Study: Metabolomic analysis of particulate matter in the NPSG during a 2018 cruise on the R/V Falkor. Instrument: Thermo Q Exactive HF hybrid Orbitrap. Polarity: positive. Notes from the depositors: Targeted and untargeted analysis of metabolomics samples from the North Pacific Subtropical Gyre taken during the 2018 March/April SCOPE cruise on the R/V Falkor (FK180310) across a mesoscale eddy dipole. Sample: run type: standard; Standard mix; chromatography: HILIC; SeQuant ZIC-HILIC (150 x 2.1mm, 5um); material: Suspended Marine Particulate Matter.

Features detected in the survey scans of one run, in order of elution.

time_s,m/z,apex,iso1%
1246,120.033,7.5e4,-
1247,253.143,3.9e4,-
1250,396.970,3.9e4,-
1257,103.087,3.8e4,-
1259,302.925,1.2e5,-
1259,154.948,7.2e4,-
1260,368.897,9.8e4,-
1260,434.868,5.2e4,-
1260,369.898,4.2e4,-
1260,370.895,3.8e4,-
1261,222.953,1.2e5,-
1262,196.973,8.4e4,-
1262,508.825,5.1e4,-
1262,634.782,4.8e4,-
1262,224.950,3.6e4,-
1263,204.942,5.9e4,-
1264,539.815,4.0e4,-
1264,98.991,2.1e5,-
1264,497.830,5.7e4,-
1264,625.785,4.7e4,-
1264,83.039,4.3e4,-
1265,219.989,1.6e5,26
1265,178.963,1.6e5,-
1265,218.955,1.4e5,-
1265,220.920,1.2e5,-
1265,140.017,1.1e5,-
1265,245.968,5.8e4,-
1265,573.802,3.4e4,-
1266,260.912,1.1e5,-
1266,288.924,7.5e4,-
1266,326.884,5.8e4,-
1266,180.960,4.2e4,-
1267,350.899,2.6e5,34
1267,141.000,1.9e5,-
1267,165.012,1.2e5,-
1267,95.049,1.0e5,-
1267,119.069,1.0e5,-
1267,310.906,8.8e4,-
1267,95.061,8.7e4,-
1267,234.185,6.5e4,-
